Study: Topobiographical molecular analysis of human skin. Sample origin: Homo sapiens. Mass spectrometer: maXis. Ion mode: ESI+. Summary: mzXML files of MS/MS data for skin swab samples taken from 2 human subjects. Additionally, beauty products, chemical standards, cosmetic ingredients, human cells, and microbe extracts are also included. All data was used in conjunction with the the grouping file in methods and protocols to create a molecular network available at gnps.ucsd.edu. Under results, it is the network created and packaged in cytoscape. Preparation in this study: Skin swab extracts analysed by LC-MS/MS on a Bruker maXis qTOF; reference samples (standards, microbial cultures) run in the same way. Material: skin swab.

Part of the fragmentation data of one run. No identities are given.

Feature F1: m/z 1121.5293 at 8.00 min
mz: [105.033, 135.045, 177.090, 183.104, 256.157, 377.195, 399.144, 401.216, 427.336, 477.241, 497.358, 507.314, 521.271, 530.283, 533.268, 545.234, 547.321, 599.287, 617.328, 745.338, 746.344, 799.381, 800.388, 999.482, 1002.517, 1117.572, 1118.576, 1121.527]
rel_int: [54, 30, 258, 57, 43, 40, 33, 35, 46, 33, 35, 30, 36, 35, 33, 54, 36, 63, 57, 78, 36, 35, 49, 89, 33, 60, 83, 999]

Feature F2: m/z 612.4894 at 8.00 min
mz: [107.084, 133.085, 157.102, 161.119, 177.112, 198.989, 199.140, 221.138, 249.186, 277.178, 295.184, 299.265, 299.303, 300.156, 313.244, 313.306, 357.323, 371.227, 425.337, 427.362, 529.283, 559.434, 574.283, 595.475, 596.478, 597.508, 610.390, 610.424]
rel_int: [274, 267, 151, 219, 397, 157, 185, 171, 164, 164, 239, 157, 157, 171, 157, 219, 157, 404, 164, 274, 164, 192, 164, 999, 506, 219, 157, 219]

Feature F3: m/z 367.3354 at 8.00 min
mz: [111.119, 127.147, 129.068, 135.114, 144.091, 145.099, 150.025, 157.059, 159.114, 213.174, 243.093, 365.133, 367.334]
rel_int: [20, 20, 22, 22, 23, 22, 21, 26, 26, 21, 21, 999, 122]

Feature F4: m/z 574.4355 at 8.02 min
mz: [99.037, 107.085, 151.073, 181.014, 210.994, 222.114, 225.110, 227.155, 235.092, 243.159, 273.191, 283.170, 309.242, 313.078, 315.228, 334.174, 365.122, 381.206, 442.232, 446.293, 473.366, 532.125, 538.496, 556.546, 559.406, 559.467, 570.857, 574.434]
rel_int: [184, 276, 156, 142, 163, 142, 149, 163, 135, 135, 149, 149, 170, 163, 163, 142, 135, 156, 149, 149, 135, 142, 163, 156, 142, 135, 156, 999]

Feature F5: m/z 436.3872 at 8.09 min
mz: [133.087, 145.099, 157.099, 163.109, 170.109, 173.127, 187.107, 195.119, 197.137, 198.137, 211.141, 231.137, 263.177, 267.213, 313.311, 315.309, 340.223, 347.315, 353.296, 361.213, 366.134, 401.334, 410.319, 414.745, 417.326, 419.327, 419.371, 420.387]
rel_int: [266, 153, 166, 186, 133, 173, 146, 406, 146, 153, 133, 140, 140, 133, 153, 160, 153, 133, 166, 133, 140, 220, 153, 160, 146, 140, 999, 240]

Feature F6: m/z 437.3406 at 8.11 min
mz: [91.053, 109.069, 109.101, 116.983, 131.089, 137.130, 145.101, 157.124, 161.130, 163.149, 173.129, 185.129, 187.147, 195.121, 197.132, 211.121, 214.133, 221.130, 229.189, 239.142, 253.203, 298.097, 310.249, 419.337, 419.375, 421.352, 435.322, 437.340]
rel_int: [31, 30, 43, 31, 30, 31, 30, 33, 62, 34, 115, 65, 34, 66, 43, 31, 75, 43, 31, 39, 37, 34, 31, 41, 117, 41, 31, 999]

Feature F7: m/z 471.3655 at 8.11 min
mz: [109.096, 115.084, 121.102, 153.091, 187.150, 194.153, 215.126, 228.199, 233.173, 258.252, 261.206, 295.224, 356.276, 365.130, 370.296, 375.332, 391.338, 431.262, 451.778, 468.387, 469.348, 469.381, 469.420, 471.363]
rel_int: [56, 58, 53, 56, 49, 58, 49, 49, 49, 51, 63, 49, 65, 53, 46, 49, 46, 46, 63, 56, 95, 56, 53, 999]

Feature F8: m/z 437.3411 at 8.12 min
mz: [105.037, 107.086, 109.067, 119.081, 133.098, 147.118, 155.147, 157.102, 158.110, 159.114, 161.136, 169.159, 171.115, 173.092, 173.128, 174.131, 175.153, 183.208, 185.129, 187.146, 195.119, 199.146, 213.126, 214.134, 389.278, 419.330, 420.370, 437.341]
rel_int: [42, 38, 38, 54, 58, 51, 41, 55, 41, 38, 64, 38, 54, 71, 45, 38, 38, 39, 48, 90, 54, 42, 56, 56, 62, 43, 54, 999]

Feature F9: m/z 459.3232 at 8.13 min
mz: [95.085, 109.063, 126.100, 151.142, 157.094, 159.117, 173.130, 174.105, 183.103, 183.128, 203.134, 206.110, 207.171, 218.193, 235.170, 239.241, 255.108, 326.301, 381.361, 399.359, 423.344, 424.818, 427.403, 443.351, 445.382, 456.298, 457.325, 459.317]
rel_int: [107, 74, 74, 77, 92, 77, 77, 81, 74, 74, 88, 74, 77, 74, 77, 85, 100, 81, 162, 81, 92, 100, 92, 81, 88, 85, 210, 999]

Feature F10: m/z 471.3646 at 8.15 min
mz: [95.087, 107.083, 117.093, 133.102, 135.109, 137.134, 144.086, 157.099, 167.076, 171.013, 211.130, 215.122, 227.173, 239.115, 272.245, 313.276, 356.272, 407.384, 416.280, 431.349, 435.385, 451.380, 453.347, 454.334, 468.368, 469.324, 469.388, 471.364]
rel_int: [79, 95, 72, 66, 66, 63, 101, 63, 72, 85, 63, 72, 66, 69, 66, 63, 66, 66, 82, 88, 63, 76, 60, 60, 161, 69, 110, 999]

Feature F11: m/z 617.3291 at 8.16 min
mz: [91.051, 95.083, 98.068, 142.957, 147.085, 164.108, 215.115, 239.087, 245.128, 277.198, 283.118, 337.098, 347.222, 365.132, 409.341, 412.372, 493.341, 497.372, 498.381, 507.384, 556.395, 579.325, 579.502, 580.414, 614.447, 615.331, 615.446, 617.330]
rel_int: [64, 76, 73, 67, 82, 70, 67, 70, 67, 76, 64, 100, 76, 119, 67, 82, 79, 122, 91, 79, 67, 70, 82, 73, 76, 67, 94, 999]

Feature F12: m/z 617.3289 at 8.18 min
mz: [105.071, 107.085, 121.098, 141.116, 143.069, 144.937, 145.102, 167.076, 167.104, 177.055, 177.124, 228.969, 237.066, 239.086, 243.121, 265.103, 270.192, 355.316, 361.266, 427.364, 443.356, 497.374, 498.386, 502.666, 513.378, 532.851, 537.369, 617.329]
rel_int: [47, 42, 49, 42, 44, 42, 42, 49, 40, 47, 44, 42, 42, 47, 45, 50, 40, 40, 54, 45, 84, 111, 113, 49, 59, 44, 59, 999]

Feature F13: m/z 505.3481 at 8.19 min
mz: [105.072, 111.042, 133.081, 141.114, 164.871, 185.119, 191.112, 197.933, 198.120, 207.036, 245.132, 268.808, 304.766, 309.277, 313.283, 341.229, 359.243, 365.138, 449.356, 449.798, 451.369, 461.212, 466.689, 467.353, 485.807, 487.375, 503.372, 505.347]
rel_int: [55, 46, 35, 44, 37, 41, 46, 37, 42, 42, 41, 34, 37, 76, 34, 48, 37, 41, 35, 37, 35, 35, 48, 39, 39, 39, 56, 999]

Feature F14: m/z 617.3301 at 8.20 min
mz: [99.047, 117.095, 131.007, 142.938, 149.056, 151.073, 193.046, 239.082, 243.118, 301.059, 355.335, 361.261, 413.337, 425.329, 497.378, 498.382, 513.367, 537.370, 537.431, 538.372, 538.459, 539.468, 566.884, 574.888, 601.395, 615.439, 615.476, 617.328]
rel_int: [31, 30, 47, 31, 33, 38, 33, 43, 35, 35, 37, 43, 37, 39, 102, 72, 52, 38, 34, 58, 31, 48, 33, 33, 35, 34, 50, 999]

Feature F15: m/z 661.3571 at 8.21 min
mz: [107.009, 142.938, 144.937, 221.073, 227.124, 237.066, 239.088, 287.144, 309.128, 313.272, 442.282, 467.370, 497.379, 507.403, 541.407, 542.408, 581.401, 582.419, 607.487, 608.478, 616.950, 623.481, 642.967, 651.970, 653.446, 653.935, 659.477, 661.354]
rel_int: [39, 44, 29, 38, 35, 36, 41, 33, 42, 82, 29, 47, 31, 38, 189, 51, 31, 31, 49, 30, 31, 31, 36, 34, 40, 40, 114, 999]

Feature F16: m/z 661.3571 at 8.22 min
mz: [107.083, 133.084, 142.938, 189.105, 195.060, 230.159, 239.088, 243.119, 253.219, 265.101, 276.150, 288.153, 309.128, 313.267, 405.220, 405.299, 439.394, 467.370, 468.373, 541.405, 542.411, 557.399, 650.967, 651.475, 653.438, 653.939, 659.477, 661.356]
rel_int: [25, 30, 22, 19, 36, 18, 30, 24, 18, 54, 26, 19, 24, 38, 17, 23, 21, 58, 19, 247, 94, 48, 39, 30, 21, 22, 71, 999]

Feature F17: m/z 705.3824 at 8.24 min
mz: [107.050, 163.071, 195.056, 199.095, 239.085, 243.118, 265.101, 283.116, 305.130, 309.125, 365.135, 366.139, 425.326, 497.382, 557.390, 585.434, 586.434, 587.444, 601.427, 603.447, 604.447, 605.447, 626.430, 658.469, 667.485, 703.447, 703.487, 705.381]
rel_int: [13, 17, 18, 15, 34, 17, 19, 13, 16, 24, 185, 47, 17, 35, 15, 216, 61, 14, 15, 17, 47, 24, 15, 14, 14, 13, 20, 999]

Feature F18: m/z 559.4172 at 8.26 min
mz: [99.041, 109.098, 126.062, 135.075, 141.161, 155.107, 171.104, 183.136, 263.244, 303.084, 313.273, 319.059, 339.292, 352.272, 407.360, 425.301, 429.345, 431.395, 499.364, 500.333, 500.854, 501.855, 508.338, 511.332, 512.837, 556.349, 557.400, 559.419]
rel_int: [49, 60, 49, 49, 52, 57, 49, 49, 49, 60, 60, 60, 60, 57, 52, 54, 75, 75, 57, 65, 62, 67, 54, 57, 60, 52, 78, 999]

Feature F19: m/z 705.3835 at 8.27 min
mz: [142.936, 163.073, 195.060, 199.089, 221.075, 227.122, 239.086, 243.115, 265.097, 283.113, 287.145, 309.125, 365.133, 366.138, 367.137, 405.297, 415.263, 541.404, 559.422, 585.432, 586.438, 587.440, 601.430, 603.440, 604.446, 605.455, 625.431, 705.383]
rel_int: [20, 11, 22, 8, 15, 10, 34, 16, 15, 18, 21, 15, 152, 51, 10, 21, 14, 9, 12, 174, 77, 23, 8, 16, 26, 30, 13, 999]

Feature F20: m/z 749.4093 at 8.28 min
mz: [117.090, 119.085, 142.938, 173.151, 195.063, 212.974, 237.075, 265.101, 283.112, 287.147, 298.732, 309.125, 327.164, 353.151, 365.135, 543.380, 585.423, 629.458, 630.461, 631.470, 632.466, 647.472, 648.474, 649.470, 650.473, 661.367, 747.485, 749.408]
rel_int: [27, 14, 26, 17, 19, 13, 17, 45, 14, 16, 16, 24, 14, 18, 26, 19, 20, 250, 137, 30, 20, 49, 55, 64, 29, 16, 29, 999]

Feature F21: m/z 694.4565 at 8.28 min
mz: [93.068, 121.100, 125.094, 129.057, 149.093, 181.067, 227.125, 233.173, 262.206, 273.187, 302.213, 338.110, 353.082, 353.295, 397.212, 397.243, 399.346, 537.731, 574.464, 619.415, 645.500, 679.462, 686.495, 690.500, 691.434, 691.493, 692.492, 694.455]
rel_int: [148, 154, 130, 142, 142, 136, 160, 154, 154, 154, 166, 130, 136, 154, 278, 154, 160, 130, 130, 225, 136, 219, 142, 166, 248, 307, 296, 999]

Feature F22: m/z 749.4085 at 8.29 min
mz: [109.100, 117.092, 142.938, 173.151, 239.084, 243.116, 243.172, 269.717, 283.110, 287.142, 361.268, 365.135, 449.317, 453.353, 454.362, 463.315, 585.440, 629.457, 630.462, 631.461, 647.465, 648.472, 649.476, 650.475, 669.509, 743.060, 743.551, 749.409]
rel_int: [10, 11, 11, 20, 11, 16, 13, 19, 12, 11, 11, 30, 16, 11, 11, 11, 12, 209, 65, 20, 22, 70, 35, 15, 12, 14, 11, 999]

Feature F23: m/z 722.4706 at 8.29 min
mz: [95.083, 105.037, 125.097, 149.067, 207.136, 221.119, 227.128, 229.146, 267.119, 283.158, 289.235, 365.191, 379.250, 433.272, 508.760, 625.487, 626.487, 627.485, 642.513, 643.333, 643.519, 644.096, 644.520, 647.467, 719.470, 719.526, 720.469, 720.521]
rel_int: [56, 39, 40, 40, 39, 39, 47, 42, 42, 42, 40, 40, 49, 40, 42, 117, 51, 45, 999, 42, 464, 40, 150, 200, 73, 68, 73, 68]

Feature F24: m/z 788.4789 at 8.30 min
mz: [119.090, 239.081, 295.224, 318.966, 365.136, 447.319, 475.342, 673.487, 687.538, 691.494, 692.499, 693.505, 694.497, 705.380, 708.460]
rel_int: [25, 23, 25, 20, 64, 35, 23, 67, 40, 999, 343, 110, 21, 25, 24]

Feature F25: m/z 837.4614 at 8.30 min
mz: [139.076, 159.119, 187.139, 213.105, 249.113, 249.145, 369.241, 375.217, 401.238, 441.208, 653.449, 673.477, 705.371, 717.511, 718.514, 719.516, 720.518, 735.526, 736.524, 737.528, 749.405, 757.557, 830.101, 833.587, 834.592, 834.678, 835.600, 837.461]
rel_int: [28, 27, 31, 27, 28, 28, 28, 28, 36, 28, 27, 54, 71, 201, 125, 37, 34, 81, 206, 166, 55, 33, 29, 42, 69, 50, 47, 999]

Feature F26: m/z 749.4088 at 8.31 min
mz: [115.108, 117.091, 142.937, 173.150, 193.045, 195.058, 233.173, 237.069, 239.086, 265.100, 283.112, 289.234, 309.127, 365.136, 449.322, 585.422, 629.459, 630.463, 631.462, 645.458, 647.464, 648.469, 649.476, 650.478, 669.514, 670.523, 747.508, 749.410]
rel_int: [11, 8, 11, 12, 8, 15, 12, 9, 16, 9, 17, 8, 16, 11, 11, 11, 197, 104, 17, 8, 21, 87, 32, 18, 16, 8, 12, 999]

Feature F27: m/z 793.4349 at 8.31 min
mz: [142.938, 177.116, 193.041, 239.088, 249.139, 283.113, 309.126, 316.256, 365.134, 366.138, 463.242, 493.349, 505.353, 515.387, 629.458, 673.487, 674.487, 674.592, 675.488, 691.491, 692.496, 693.498, 694.507, 705.387, 706.387, 790.539, 791.548, 793.433]
rel_int: [20, 9, 9, 13, 10, 10, 23, 11, 30, 13, 11, 10, 10, 11, 14, 220, 123, 10, 43, 41, 84, 69, 10, 11, 15, 10, 17, 999]

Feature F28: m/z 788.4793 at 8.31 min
mz: [365.134, 673.484, 686.533, 687.544, 688.544, 689.477, 691.496, 692.499, 693.502, 694.500]
rel_int: [21, 74, 23, 26, 30, 21, 999, 370, 88, 30]

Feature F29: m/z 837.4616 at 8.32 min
mz: [142.936, 173.152, 186.104, 195.062, 199.146, 215.100, 252.176, 269.705, 271.157, 287.072, 293.219, 365.134, 385.320, 396.907, 579.521, 705.379, 717.510, 718.516, 719.515, 735.517, 736.529, 737.527, 738.526, 749.418, 750.417, 834.638, 835.593, 837.461]
rel_int: [19, 19, 22, 30, 18, 22, 16, 16, 18, 18, 19, 22, 18, 18, 18, 19, 315, 96, 42, 82, 103, 102, 28, 25, 51, 18, 30, 999]

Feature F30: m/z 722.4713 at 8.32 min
mz: [177.100, 193.118, 207.036, 217.199, 221.145, 283.265, 285.181, 309.279, 335.225, 341.302, 365.139, 381.117, 402.280, 412.387, 437.217, 625.490, 626.489, 642.438, 642.512, 643.330, 643.518, 644.325, 644.515, 647.026, 647.467, 685.537, 719.471, 720.468]
rel_int: [34, 35, 48, 35, 37, 40, 35, 41, 34, 37, 70, 38, 34, 40, 40, 235, 96, 57, 999, 40, 421, 35, 136, 37, 188, 37, 279, 124]

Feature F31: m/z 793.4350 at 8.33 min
mz: [195.056, 239.084, 243.121, 265.095, 283.114, 327.133, 370.239, 393.232, 405.290, 426.331, 477.353, 585.505, 629.455, 673.483, 674.490, 675.484, 691.494, 692.496, 693.502, 694.519, 705.366, 713.553, 714.532, 779.531, 789.639, 790.518, 791.581, 793.434]
rel_int: [11, 15, 15, 13, 14, 13, 11, 10, 18, 13, 19, 11, 17, 293, 98, 21, 41, 127, 77, 20, 12, 16, 11, 11, 11, 17, 11, 999]

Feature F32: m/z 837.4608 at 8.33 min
mz: [105.072, 111.082, 133.084, 163.068, 265.105, 277.145, 365.138, 449.307, 476.320, 494.153, 545.369, 601.429, 673.492, 705.392, 717.511, 718.518, 719.521, 735.522, 736.524, 737.526, 749.410, 750.422, 805.579, 833.587, 834.707, 835.492, 835.587, 837.459]
rel_int: [17, 18, 18, 18, 17, 24, 25, 21, 19, 19, 18, 20, 21, 19, 315, 102, 26, 74, 174, 73, 19, 19, 23, 20, 19, 20, 48, 999]

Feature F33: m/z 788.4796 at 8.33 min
mz: [673.483, 686.535, 687.539, 688.554, 691.495, 692.497, 693.503]
rel_int: [89, 21, 25, 21, 999, 361, 94]

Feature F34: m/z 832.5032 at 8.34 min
mz: [717.512, 730.563, 731.568, 732.566, 733.568, 735.520, 736.524, 737.529, 738.535, 815.483, 830.660]
rel_int: [84, 23, 61, 49, 24, 999, 402, 107, 24, 22, 26]

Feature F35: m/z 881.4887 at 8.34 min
mz: [96.088, 155.107, 188.144, 240.090, 245.163, 299.189, 301.218, 313.268, 321.242, 331.124, 341.130, 341.199, 374.162, 440.357, 441.331, 749.411, 761.535, 762.545, 768.475, 779.549, 780.554, 781.553, 782.572, 793.420, 801.602, 843.573, 879.631, 881.485]
rel_int: [28, 28, 32, 26, 29, 27, 27, 36, 29, 29, 32, 27, 27, 47, 46, 96, 179, 36, 29, 32, 212, 156, 28, 40, 35, 27, 34, 999]

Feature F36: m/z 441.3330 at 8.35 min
mz: [93.066, 97.065, 105.068, 107.083, 115.056, 117.067, 119.087, 121.100, 123.115, 131.082, 134.100, 135.118, 141.114, 153.088, 156.030, 159.077, 163.079, 165.062, 194.100, 201.165, 227.149, 239.178, 242.218, 265.193, 423.325, 439.356, 439.469, 441.335]
rel_int: [50, 42, 50, 50, 52, 83, 46, 75, 46, 52, 42, 71, 42, 46, 57, 71, 59, 44, 42, 42, 52, 42, 48, 42, 42, 513, 44, 999]

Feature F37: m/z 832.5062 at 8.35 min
mz: [133.097, 187.153, 204.052, 244.158, 250.150, 337.950, 353.153, 437.333, 479.380, 489.361, 503.286, 717.509, 730.582, 731.573, 732.570, 735.351, 735.519, 736.525, 737.526, 738.537, 815.494, 830.650]
rel_int: [23, 20, 22, 21, 31, 21, 20, 21, 25, 26, 23, 88, 22, 57, 39, 21, 999, 421, 135, 32, 29, 20]

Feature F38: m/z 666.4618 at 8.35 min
mz: [91.053, 117.091, 121.070, 123.117, 161.098, 177.091, 189.119, 201.146, 214.151, 227.197, 269.712, 273.227, 325.185, 328.222, 337.099, 365.133, 393.212, 428.296, 506.283, 599.440, 600.437, 627.463, 633.519, 635.457, 651.422, 663.480, 664.473, 666.464]
rel_int: [117, 96, 121, 100, 113, 138, 109, 96, 100, 96, 96, 104, 92, 121, 192, 92, 96, 100, 104, 109, 125, 130, 125, 113, 96, 217, 267, 999]

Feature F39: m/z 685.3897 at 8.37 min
mz: [113.096, 123.079, 135.079, 149.100, 151.078, 153.125, 160.106, 222.132, 236.145, 271.164, 299.145, 314.163, 341.269, 342.271, 383.204, 387.243, 411.250, 467.387, 481.390, 509.387, 561.307, 603.443, 651.478, 652.493, 664.432, 682.439, 683.366, 685.390]
rel_int: [58, 68, 61, 61, 56, 56, 56, 61, 68, 56, 76, 66, 66, 58, 66, 76, 66, 58, 88, 76, 58, 127, 107, 76, 58, 71, 58, 999]

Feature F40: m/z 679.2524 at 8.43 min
mz: [112.046, 123.079, 163.083, 189.083, 213.111, 227.122, 246.132, 247.134, 271.124, 271.183, 279.111, 283.255, 337.103, 337.193, 338.107, 339.328, 341.267, 364.200, 365.085, 365.134, 366.138, 367.143, 420.252, 643.445, 675.483, 676.470, 676.533, 677.459]
rel_int: [24, 27, 24, 22, 24, 25, 27, 24, 22, 22, 22, 37, 615, 22, 94, 32, 27, 23, 26, 999, 250, 52, 22, 27, 37, 30, 25, 117]

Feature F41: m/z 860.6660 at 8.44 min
mz: [133.086, 133.104, 227.126, 227.206, 229.936, 233.069, 233.161, 245.150, 246.151, 266.210, 269.954, 307.026, 328.777, 330.242, 351.343, 355.189, 365.148, 495.312, 519.370, 545.356, 620.412, 626.433, 843.641, 844.651, 845.680, 847.646, 858.062, 860.664]
rel_int: [54, 54, 56, 56, 47, 56, 60, 54, 58, 47, 56, 52, 52, 65, 54, 58, 52, 60, 72, 52, 49, 52, 81, 96, 49, 52, 52, 999]

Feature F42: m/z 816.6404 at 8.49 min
mz: [117.091, 119.083, 131.089, 145.097, 161.114, 177.115, 181.086, 185.079, 191.101, 223.137, 227.197, 249.172, 365.134, 413.266, 429.234, 441.321, 477.356, 478.352, 479.350, 515.342, 539.341, 563.372, 799.611, 800.617, 801.605, 814.523, 815.076, 816.640]
rel_int: [55, 49, 55, 51, 45, 58, 45, 51, 49, 47, 86, 51, 68, 62, 55, 53, 243, 53, 55, 51, 70, 49, 119, 55, 55, 84, 51, 999]

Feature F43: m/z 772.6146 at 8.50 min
mz: [109.065, 111.113, 133.083, 134.104, 142.115, 157.107, 169.045, 177.132, 201.177, 205.098, 224.103, 235.130, 251.167, 259.160, 265.167, 365.130, 366.135, 385.366, 431.337, 463.302, 503.348, 517.282, 617.468, 755.585, 756.592, 757.588, 770.572, 772.613]
rel_int: [33, 33, 54, 28, 29, 29, 28, 28, 28, 34, 31, 29, 29, 29, 32, 56, 31, 36, 29, 29, 29, 42, 32, 111, 32, 34, 40, 999]

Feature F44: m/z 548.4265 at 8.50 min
mz: [115.110, 117.089, 173.151, 214.157, 231.194, 233.172, 243.174, 262.200, 269.712, 272.198, 277.213, 291.220, 295.221, 296.223, 311.217, 327.760, 337.106, 405.325, 533.455, 539.497, 539.912, 540.412, 540.909, 542.391, 542.882, 545.373, 546.481, 548.424]
rel_int: [217, 137, 214, 95, 168, 130, 172, 112, 154, 137, 158, 123, 266, 116, 112, 189, 98, 119, 140, 126, 680, 999, 130, 263, 231, 105, 133, 992]

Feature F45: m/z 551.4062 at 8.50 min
mz: [115.109, 117.090, 135.123, 173.151, 175.131, 214.153, 231.194, 239.236, 241.207, 272.192, 273.181, 277.217, 293.178, 295.225, 330.224, 533.450, 534.463, 539.910, 540.414, 540.908, 541.415, 542.394, 542.891, 543.386, 548.423, 548.929, 549.429, 551.405]
rel_int: [174, 370, 132, 735, 123, 128, 251, 157, 136, 247, 119, 472, 136, 701, 132, 149, 128, 621, 425, 196, 540, 489, 540, 174, 799, 918, 485, 999]

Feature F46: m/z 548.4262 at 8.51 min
mz: [115.112, 117.090, 173.152, 231.193, 233.168, 239.227, 243.176, 269.719, 273.172, 277.215, 295.224, 298.742, 301.217, 330.238, 356.779, 445.316, 533.453, 534.389, 539.910, 540.322, 540.411, 540.917, 541.416, 542.391, 542.888, 543.398, 546.483, 548.427]
rel_int: [177, 97, 282, 219, 102, 77, 108, 199, 67, 75, 315, 100, 99, 75, 102, 61, 144, 61, 946, 81, 520, 260, 102, 242, 173, 142, 63, 999]

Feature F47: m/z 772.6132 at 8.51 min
mz: [122.087, 133.084, 145.100, 173.112, 175.131, 181.118, 197.142, 253.937, 254.305, 279.121, 300.787, 321.225, 337.105, 365.134, 366.143, 377.195, 384.282, 391.172, 431.318, 437.337, 465.303, 519.289, 553.370, 755.584, 756.588, 757.585, 770.588, 772.612]
rel_int: [105, 73, 70, 67, 79, 67, 67, 64, 79, 67, 64, 73, 91, 214, 82, 76, 67, 64, 79, 79, 70, 97, 70, 328, 135, 103, 103, 999]

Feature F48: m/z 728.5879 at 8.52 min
mz: [119.083, 133.085, 135.102, 136.107, 165.131, 177.113, 258.188, 263.241, 271.213, 307.151, 327.110, 337.103, 338.107, 341.336, 365.136, 401.238, 415.267, 455.253, 533.381, 668.394, 711.558, 712.571, 713.554, 725.503, 725.580, 726.503, 726.572, 728.585]
rel_int: [29, 44, 31, 32, 31, 63, 31, 29, 35, 29, 35, 115, 52, 37, 57, 53, 37, 31, 48, 31, 324, 120, 45, 48, 31, 39, 41, 999]

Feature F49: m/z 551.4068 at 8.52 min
mz: [115.110, 117.090, 173.151, 174.158, 214.153, 231.195, 243.171, 269.717, 272.197, 277.216, 295.224, 297.232, 298.743, 330.237, 407.364, 528.719, 533.456, 539.911, 540.413, 540.912, 542.388, 542.893, 543.388, 548.427, 548.924, 549.387, 549.423, 551.405]
rel_int: [119, 143, 271, 114, 189, 122, 137, 114, 111, 111, 649, 146, 175, 108, 99, 90, 137, 393, 492, 198, 390, 268, 111, 483, 859, 128, 443, 999]

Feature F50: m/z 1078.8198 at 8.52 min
mz: [117.090, 135.079, 157.119, 173.152, 177.145, 201.157, 231.195, 233.166, 237.099, 289.245, 291.217, 311.304, 327.142, 459.352, 463.396, 483.359, 515.355, 537.366, 561.387, 590.402, 638.442, 677.461, 796.368, 841.590, 860.451, 1061.785, 1076.249, 1078.811]
rel_int: [76, 69, 69, 152, 69, 72, 127, 72, 83, 80, 72, 72, 76, 69, 80, 72, 94, 87, 87, 116, 76, 94, 83, 83, 72, 76, 76, 999]

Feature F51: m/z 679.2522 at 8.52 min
mz: [154.118, 166.088, 183.106, 217.123, 219.057, 226.952, 233.179, 245.138, 253.159, 283.263, 315.284, 335.039, 335.192, 337.102, 338.105, 365.133, 366.134, 379.202, 402.244, 425.228, 443.319, 467.389, 502.314, 604.464, 667.366, 675.529, 676.460, 677.463]
rel_int: [34, 33, 37, 39, 34, 36, 33, 39, 34, 50, 34, 36, 37, 429, 132, 999, 207, 36, 36, 34, 39, 36, 36, 36, 37, 42, 67, 45]
